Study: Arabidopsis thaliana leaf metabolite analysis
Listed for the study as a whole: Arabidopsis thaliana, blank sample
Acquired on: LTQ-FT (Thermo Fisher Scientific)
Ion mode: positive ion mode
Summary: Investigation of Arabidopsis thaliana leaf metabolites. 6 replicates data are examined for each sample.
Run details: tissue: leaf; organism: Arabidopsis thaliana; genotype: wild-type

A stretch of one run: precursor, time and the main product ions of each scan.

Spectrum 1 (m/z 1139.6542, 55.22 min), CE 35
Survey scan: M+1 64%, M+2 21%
mass:
1010.478, 1011.608, 1053.666, 1081.633, 1082.628, 1083.585, 1111.636, 1112.566, 1121.055, 1121.658, 1122.652, 1123.631
Rel. Int.:
4, 3, 3, 100, 65, 28, 5, 2, 5, 32, 27, 11

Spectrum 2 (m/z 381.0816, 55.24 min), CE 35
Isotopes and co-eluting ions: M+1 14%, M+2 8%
mass:
201.109, 219.165, 248.048, 279.102, 283.926, 292.212, 295.002, 306.880, 307.971, 311.866, 320.103, 320.910, 323.362, 336.057, 336.933, 337.977, 340.039, 350.687, 361.883, 363.046, 363.932, 364.854
Rel. Int.:
27, 36, 10, 15, 10, 8, 9, 11, 24, 17, 10, 14, 8, 21, 12, 93, 41, 15, 100, 46, 57, 12

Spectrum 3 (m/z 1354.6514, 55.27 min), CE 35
mass:
1251.618, 1252.433, 1253.446, 1254.335, 1278.207, 1279.916, 1286.746, 1287.932, 1289.590, 1301.643, 1302.613, 1303.835, 1304.768, 1315.807, 1316.810, 1317.834, 1320.185, 1322.654, 1330.304, 1331.076, 1333.664, 1334.708
Rel. Int.:
56, 37, 43, 49, 40, 41, 42, 44, 38, 61, 52, 64, 51, 100, 66, 70, 38, 36, 38, 37, 48, 37

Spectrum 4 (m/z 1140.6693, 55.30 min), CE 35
mass:
1010.480, 1011.591, 1053.677, 1054.661, 1081.634, 1082.650, 1083.614, 1111.579, 1120.233, 1121.621, 1122.665, 1123.667
Rel. Int.:
5, 2, 3, 2, 100, 60, 30, 3, 2, 35, 26, 12

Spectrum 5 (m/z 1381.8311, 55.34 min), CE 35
mass:
1281.362, 1295.521, 1297.477, 1298.442, 1311.777, 1316.349, 1318.717, 1329.081, 1333.272, 1334.224, 1335.159, 1341.143, 1343.050, 1343.782, 1345.141, 1347.790, 1348.797, 1350.431, 1351.585, 1356.165, 1357.242, 1358.303
Rel. Int.:
64, 50, 38, 48, 41, 59, 50, 42, 52, 62, 73, 41, 94, 46, 100, 70, 47, 56, 50, 78, 65, 48

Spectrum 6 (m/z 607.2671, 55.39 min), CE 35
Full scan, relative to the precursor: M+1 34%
mass:
363.195, 364.245, 393.255, 395.174, 396.223, 575.237
Rel. Int.:
9, 2, 14, 100, 22, 3

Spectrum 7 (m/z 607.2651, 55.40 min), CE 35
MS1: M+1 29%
mass:
363.153, 364.161, 393.223, 395.188, 396.213, 575.288
Rel. Int.:
9, 3, 12, 100, 22, 2

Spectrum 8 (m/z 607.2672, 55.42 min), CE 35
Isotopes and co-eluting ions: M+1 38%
mass:
363.243, 393.246, 395.216, 396.207, 575.279
Rel. Int.:
10, 14, 100, 23, 3

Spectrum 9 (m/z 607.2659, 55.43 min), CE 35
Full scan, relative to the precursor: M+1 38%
mass:
363.250, 364.205, 393.162, 395.198, 396.182, 575.350, 591.207
Rel. Int.:
10, 3, 15, 100, 24, 2, 2

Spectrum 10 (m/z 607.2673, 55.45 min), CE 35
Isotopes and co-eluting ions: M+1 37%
mass:
265.196, 363.107, 364.218, 393.241, 394.181, 395.207, 396.190, 575.183
Rel. Int.:
2, 11, 3, 15, 3, 100, 23, 3

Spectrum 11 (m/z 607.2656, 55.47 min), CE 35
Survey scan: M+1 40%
mass:
363.246, 393.182, 395.207, 396.293, 575.258
Rel. Int.:
9, 15, 100, 23, 3

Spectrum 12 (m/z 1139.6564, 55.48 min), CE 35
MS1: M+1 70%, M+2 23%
mass:
1010.536, 1011.512, 1053.562, 1081.590, 1082.662, 1083.616, 1111.631, 1121.590, 1122.595, 1123.657
Rel. Int.:
4, 3, 3, 100, 62, 26, 3, 39, 26, 10
